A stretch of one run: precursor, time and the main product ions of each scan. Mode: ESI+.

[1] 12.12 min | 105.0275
77.0365 (100), 78.0390 (16), 94.9505 (31), 95.0487 (19)

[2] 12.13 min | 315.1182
105.0323 (12), 106.0361 (1), 149.0587 (100), 150.0626 (11)

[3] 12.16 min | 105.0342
77.0386 (12), 95.0476 (10), 103.0465 (4), 105.0325 (100)

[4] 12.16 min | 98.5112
74.9487 (26), 84.9458 (27), 86.0050 (22), 87.0056 (38), 95.0113 (38), 96.0079 (100)

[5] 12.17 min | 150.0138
77.0374 (4), 78.9352 (5), 95.0493 (3), 99.0015 (3), 105.0328 (100), 106.0349 (15), 107.0366 (2), 127.0962 (4), 128.0174 (3), 132.0022 (5), 139.9781 (3), 150.0135 (12)

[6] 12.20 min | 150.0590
77.0350 (6), 89.9417 (6), 105.0323 (100), 106.0365 (13), 136.9932 (5)

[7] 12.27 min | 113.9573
90.9464 (100), 91.0450 (4), 96.0059 (4), 96.9609 (5), 100.0065 (9), 100.9397 (14), 108.9587 (22)

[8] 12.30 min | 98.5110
77.9984 (20), 86.9628 (20), 87.0019 (100), 90.9456 (15), 95.9942 (21), 97.0047 (27)

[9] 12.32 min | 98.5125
87.0035 (100), 92.9459 (19), 96.0079 (84)

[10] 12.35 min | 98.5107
80.9693 (21), 87.0030 (100), 90.9472 (19), 96.0054 (69)

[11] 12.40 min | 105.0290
77.0355 (15), 78.0428 (6), 95.0483 (5), 105.0318 (100)

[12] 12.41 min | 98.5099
80.9742 (25), 86.9886 (29), 87.0030 (96), 95.8945 (18), 96.0074 (100)

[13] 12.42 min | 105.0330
77.0233 (4), 77.0380 (3), 78.0389 (4), 95.0487 (13), 105.0312 (100)

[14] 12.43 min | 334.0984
105.0319 (9), 148.9614 (2), 149.0588 (100), 150.0600 (12), 151.0632 (3), 153.0194 (1), 179.0036 (1), 197.0126 (3), 216.0259 (2), 227.0566 (1), 234.0859 (2), 250.0486 (1), 250.8815 (2), 253.0185 (2), 261.0093 (1), 263.8972 (2), 264.0828 (1), 267.0475 (2), 267.9193 (1), 270.9036 (1), 291.2419 (2), 310.3864 (1), 311.0509 (3), 321.8742 (2), 330.8460 (2), 330.8728 (1), 331.2000 (2), 332.3129 (2)

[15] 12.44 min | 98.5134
87.0029 (100), 96.0075 (88)

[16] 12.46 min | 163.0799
105.0320 (100), 106.0345 (8), 106.9644 (6), 113.9639 (6)

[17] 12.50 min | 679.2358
105.0268 (2), 135.0302 (3), 163.0669 (3), 181.0871 (4), 261.1147 (3), 334.8227 (3), 337.1049 (51), 337.7202 (3), 338.0421 (3), 338.1113 (11), 339.1125 (4), 365.1347 (100), 366.1424 (28), 367.1396 (12), 391.0776 (5), 405.0149 (3), 418.9215 (3), 453.8077 (3), 460.9348 (2), 480.9623 (3), 490.7695 (3), 493.6652 (3), 504.7609 (3), 529.9395 (5), 604.7389 (3), 612.7019 (4), 638.9714 (5), 662.4921 (2)

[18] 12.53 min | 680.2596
105.0270 (3), 126.0574 (3), 239.0143 (4), 258.7247 (3), 286.0669 (5), 310.8114 (3), 337.0476 (6), 337.1050 (94), 337.9978 (5), 338.1082 (23), 339.0768 (5), 355.7979 (5), 365.1366 (100), 366.0593 (3), 366.1371 (19), 367.1404 (6), 413.0080 (3), 470.0378 (7), 492.8999 (4), 530.9503 (4), 532.8018 (5), 552.7999 (4), 553.6341 (5), 577.1133 (3), 595.9218 (5), 604.2579 (4), 612.9048 (4), 659.3317 (4)

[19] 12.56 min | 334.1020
95.0511 (1), 105.0319 (9), 121.0290 (2), 149.0319 (3), 149.0590 (100), 150.0639 (20), 151.0653 (2), 155.1094 (1), 176.9338 (1), 183.0105 (1), 189.0528 (1), 203.0610 (1), 205.9196 (1), 215.0250 (1), 216.9843 (1), 222.1915 (1), 232.8777 (3), 238.8380 (2), 238.9269 (1), 248.7767 (1), 259.0403 (1), 260.8738 (1), 268.8858 (2), 282.9713 (1), 286.0597 (1), 291.1281 (1), 324.8462 (2), 334.0978 (3)

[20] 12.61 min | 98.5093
77.0006 (8), 77.9979 (9), 86.0063 (8), 87.0030 (100), 90.9461 (6), 96.0082 (38), 97.0084 (7)

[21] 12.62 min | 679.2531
149.0402 (3), 163.0792 (3), 178.9993 (2), 337.1041 (62), 338.1058 (13), 339.1115 (2), 350.7840 (2), 355.1810 (3), 365.0557 (3), 365.1357 (100), 366.0764 (2), 366.1349 (20), 367.1424 (6), 391.1015 (4), 395.9330 (3), 424.8052 (4), 433.0859 (2), 440.7740 (2), 456.7267 (2), 466.9713 (2), 485.1677 (3), 539.8476 (2), 589.3707 (3), 624.3238 (2), 626.9611 (2), 628.8226 (3), 639.8525 (3), 648.6988 (2)

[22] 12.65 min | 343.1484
105.0327 (22), 106.0350 (4), 149.0546 (3), 163.0258 (2), 163.0740 (100), 164.0788 (11), 165.0818 (3), 172.8562 (2), 203.0368 (2), 203.8761 (3), 227.0026 (3), 238.0574 (2), 238.9974 (4), 239.9925 (3), 275.9309 (2), 277.3270 (2), 279.1740 (2), 282.9051 (2), 283.0220 (3), 284.0287 (2), 304.0111 (2), 308.8519 (2), 313.8921 (3), 320.8980 (2), 322.0224 (2), 325.3648 (2), 326.8433 (3), 336.8416 (2)

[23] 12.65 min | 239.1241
105.0298 (17), 106.0368 (6), 107.0672 (7), 117.0921 (11), 137.9594 (8), 161.0930 (6), 163.0775 (100), 164.0752 (13), 170.9130 (6), 178.9433 (8), 179.1742 (9), 179.9143 (8), 188.9268 (12), 188.9801 (6), 206.9293 (7), 211.9450 (14), 212.9678 (5), 215.9421 (10), 216.9373 (5), 223.9523 (6), 227.0335 (6), 233.0223 (5), 233.9245 (5), 234.9269 (7)

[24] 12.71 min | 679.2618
149.0616 (2), 162.9909 (3), 163.0769 (4), 190.9854 (2), 237.7619 (3), 250.9125 (3), 314.0096 (2), 337.1034 (50), 337.1464 (2), 338.1046 (4), 339.1179 (6), 354.8134 (3), 363.9268 (4), 365.0088 (4), 365.0815 (2), 365.1380 (100), 366.1327 (16), 367.1521 (3), 368.1551 (3), 409.0477 (2), 467.0301 (3), 479.8412 (3), 557.2015 (3), 565.4868 (2), 580.7020 (3), 590.9034 (2), 652.5664 (2), 656.7536 (4)

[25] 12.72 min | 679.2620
105.0308 (3), 136.9325 (3), 151.9913 (2), 163.0723 (3), 164.0756 (2), 252.0035 (2), 261.1059 (4), 306.8387 (2), 337.0490 (5), 337.1043 (55), 338.1090 (3), 365.0671 (3), 365.1333 (100), 365.2063 (3), 366.1451 (18), 367.1498 (2), 368.2956 (2), 438.8665 (3), 465.8780 (2), 473.0036 (2), 526.0393 (2), 533.9399 (2), 553.8568 (2), 571.8140 (3), 625.0720 (2), 626.8281 (3), 661.0685 (2), 662.6364 (3)

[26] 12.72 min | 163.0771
83.0583 (7), 91.0507 (5), 105.0320 (69), 106.0342 (5), 113.9641 (4), 117.9835 (8), 131.0463 (5), 163.0748 (100)

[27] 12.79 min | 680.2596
105.0113 (3), 149.0566 (8), 197.0143 (2), 240.1615 (3), 244.0814 (2), 248.0168 (2), 335.6600 (2), 337.0498 (2), 337.1058 (41), 338.1076 (19), 364.8887 (2), 365.1349 (100), 366.1370 (27), 402.1855 (3), 404.8336 (2), 437.7435 (2), 455.9588 (3), 467.0215 (5), 504.9241 (2), 540.9337 (3), 546.9838 (3), 547.2825 (3), 549.2266 (3), 556.9835 (3), 563.0543 (3), 574.0193 (3), 609.9415 (2), 635.9672 (2)

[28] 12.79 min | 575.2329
105.0309 (7), 149.0604 (25), 199.9998 (8), 233.0752 (8), 243.0974 (7), 261.1061 (93), 262.1157 (6), 267.9969 (7), 277.9321 (11), 335.0533 (6), 337.0997 (97), 338.1090 (24), 362.9929 (9), 365.1364 (100), 366.1388 (32), 391.0870 (6), 401.9539 (10), 412.0435 (7), 424.4466 (6), 427.1037 (6), 467.2291 (9), 479.0747 (6), 496.0371 (7), 498.6904 (6), 499.8582 (6), 520.8661 (6), 534.8827 (7), 550.8461 (6)

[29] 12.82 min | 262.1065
105.0341 (15), 127.0750 (13), 163.0264 (15), 172.9624 (25), 182.9955 (17), 196.9194 (24), 220.9430 (13), 248.9666 (17), 251.0737 (13), 262.1105 (100)

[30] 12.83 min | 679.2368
78.0357 (3), 105.0319 (3), 106.0418 (5), 163.0784 (4), 178.9969 (4), 235.0830 (4), 265.0151 (3), 279.0339 (4), 285.0300 (3), 304.9307 (3), 335.9868 (3), 337.1044 (62), 338.1086 (15), 339.1122 (7), 365.0832 (7), 365.1360 (100), 366.1416 (43), 367.1422 (4), 368.7712 (3), 387.7507 (3), 404.9173 (3), 433.9698 (3), 446.9157 (4), 509.8685 (4), 532.6940 (3), 562.0529 (4), 580.9481 (4), 639.3999 (4)

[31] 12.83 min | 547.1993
105.0327 (3), 145.0148 (2), 149.0577 (4), 152.8823 (2), 233.0782 (17), 257.0775 (2), 319.9621 (2), 337.1041 (100), 338.0497 (2), 338.1082 (23), 339.1088 (5), 371.7964 (3), 373.0548 (2), 384.0985 (2), 430.0041 (3), 443.9138 (3), 445.0223 (2), 451.0125 (2), 453.9428 (2), 462.0900 (2), 473.7727 (2), 485.0167 (2), 488.0251 (3), 500.4859 (2), 523.7910 (4), 523.9827 (3), 527.0037 (3), 545.0555 (2)

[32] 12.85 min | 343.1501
91.0537 (2), 105.0325 (20), 106.0298 (2), 131.0539 (2), 139.8575 (3), 149.0610 (2), 160.9879 (3), 162.9884 (2), 163.0342 (3), 163.0745 (100), 163.9341 (2), 164.0792 (14), 166.9887 (2), 215.0259 (2), 235.0098 (2), 244.9324 (2), 250.9099 (3), 260.8756 (2), 270.0215 (3), 281.8843 (2), 283.0273 (3), 288.8852 (2), 289.1450 (3), 295.9810 (2), 296.9456 (2), 299.3697 (2), 316.0611 (2), 341.1768 (3)

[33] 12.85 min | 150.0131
85.9629 (8), 89.9366 (5), 93.0588 (5), 95.0478 (17), 105.0330 (100), 106.0311 (8), 122.0182 (6), 131.9315 (5), 132.0039 (13), 138.0257 (6), 138.9469 (10), 144.9801 (7)

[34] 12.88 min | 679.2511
163.0709 (2), 164.0732 (3), 285.0676 (2), 285.9121 (3), 337.1045 (49), 338.1098 (8), 339.1203 (5), 340.3866 (2), 365.0724 (4), 365.1349 (100), 366.1432 (22), 367.1406 (4), 368.1396 (2), 375.0577 (2), 384.7660 (3), 389.8024 (2), 404.8123 (2), 427.1113 (2), 443.8957 (4), 453.4159 (3), 473.8342 (3), 559.4176 (2), 564.4006 (2), 581.8101 (3), 585.6635 (3), 605.5583 (3), 622.6386 (3), 626.6071 (3)

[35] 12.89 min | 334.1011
105.0330 (6), 107.0666 (1), 133.0861 (2), 149.0583 (100), 149.0936 (2), 150.0620 (12), 170.9150 (1), 179.0021 (1), 183.0869 (2), 206.9918 (1), 219.0113 (1), 231.9934 (1), 232.8662 (1), 250.8847 (2), 278.8817 (2), 289.1414 (1), 291.1266 (2), 302.1867 (1), 306.9707 (2), 310.9187 (1), 312.0139 (2), 312.0621 (1), 312.9694 (1), 330.0104 (1), 334.0967 (5)

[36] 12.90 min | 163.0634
77.0370 (4), 83.0834 (5), 105.0332 (100), 106.0354 (12), 134.9774 (4), 135.9893 (3), 144.9885 (3), 145.1031 (4)

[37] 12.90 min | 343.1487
105.0316 (36), 132.0985 (2), 135.0441 (2), 149.0558 (7), 163.0739 (100), 164.0775 (14), 165.0802 (4), 181.0128 (2), 185.0503 (2), 229.0019 (1), 241.0226 (3), 245.8749 (2), 246.8474 (2), 272.0820 (2), 277.8451 (2), 280.0378 (2), 283.0247 (2), 285.0315 (2), 290.8862 (1), 298.8983 (2), 299.0653 (1), 300.9913 (1), 308.8611 (2), 320.8661 (3), 320.9682 (2), 328.8609 (3), 332.2172 (2), 341.1739 (2)

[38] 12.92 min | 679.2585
105.0363 (2), 175.9970 (2), 267.0439 (2), 313.0810 (2), 337.0214 (2), 337.1054 (44), 338.0628 (2), 338.1122 (6), 339.1078 (3), 344.1552 (2), 365.0901 (3), 365.1360 (100), 366.1405 (18), 382.8231 (2), 412.7280 (2), 417.8513 (2), 476.4690 (2), 485.4682 (2), 485.9854 (2), 493.1132 (2), 500.0867 (3), 511.0228 (2), 531.9633 (2), 552.9278 (2), 571.9495 (2), 581.0739 (2), 590.7206 (2), 625.9797 (2)

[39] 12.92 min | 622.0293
105.0324 (8), 149.0547 (9), 212.9133 (9), 242.9236 (9), 243.9394 (7), 246.9157 (8), 250.8475 (10), 289.9329 (7), 309.1352 (11), 338.1109 (8), 391.9724 (8), 402.4614 (9), 431.8050 (11), 432.6711 (7), 443.3705 (7), 446.9798 (7), 457.9690 (10), 477.9924 (10), 523.4614 (11), 539.9900 (18), 547.5388 (11), 574.2919 (8), 577.8453 (10), 583.3090 (7), 589.5474 (8), 597.6857 (7), 599.0056 (8), 622.0300 (100)

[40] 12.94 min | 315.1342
105.0324 (10), 106.0359 (3), 149.0595 (100), 150.0611 (11)

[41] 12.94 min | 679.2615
106.0293 (3), 243.0738 (4), 336.0960 (5), 337.1039 (53), 338.1146 (15), 365.0771 (5), 365.1359 (100), 366.0843 (3), 366.1397 (32), 449.9671 (2), 458.0796 (2), 476.2404 (2), 492.7704 (3), 503.9055 (3), 518.9327 (2), 521.7454 (4), 524.6271 (3), 533.1119 (3), 533.6143 (3), 559.2671 (3), 566.9653 (3), 570.9649 (3), 584.8844 (3), 593.5325 (3), 622.6908 (4), 647.9250 (4), 657.6793 (2), 661.6996 (2)

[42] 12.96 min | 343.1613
93.0672 (2), 98.9827 (2), 105.0329 (35), 106.0352 (3), 132.9761 (2), 149.0601 (7), 149.1310 (2), 151.9701 (2), 155.0041 (2), 163.0313 (2), 163.0739 (100), 164.0791 (12), 165.0815 (3), 197.0098 (2), 215.1453 (2), 239.0046 (2), 240.8488 (1), 262.8845 (1), 265.0230 (2), 281.0650 (1), 283.0134 (1), 283.8600 (2), 285.2271 (2), 301.1032 (1), 303.0368 (1), 317.8410 (2), 319.9735 (2), 327.0485 (1)

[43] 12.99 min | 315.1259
105.0331 (11), 149.0587 (100), 150.0625 (11)

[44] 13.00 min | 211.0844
77.0536 (3), 94.0702 (3), 105.0334 (41), 106.0340 (5), 106.8882 (2), 109.0986 (2), 143.9883 (3), 148.9745 (2), 149.0240 (3), 149.0581 (100), 150.0609 (11), 152.0337 (2), 160.9950 (3), 163.9818 (2), 168.9788 (3), 179.0008 (2), 180.0050 (3), 186.9351 (2), 190.9688 (2), 198.0238 (4), 203.9800 (3), 204.9490 (4)

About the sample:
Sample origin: Homo sapiens
Mass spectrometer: maXis
Preparation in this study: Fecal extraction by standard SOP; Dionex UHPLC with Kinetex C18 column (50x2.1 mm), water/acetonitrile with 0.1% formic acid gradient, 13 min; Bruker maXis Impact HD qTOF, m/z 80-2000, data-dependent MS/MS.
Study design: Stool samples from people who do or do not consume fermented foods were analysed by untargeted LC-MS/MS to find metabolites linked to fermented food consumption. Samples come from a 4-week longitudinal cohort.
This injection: material: feces
Dataset: Danone fermentation study
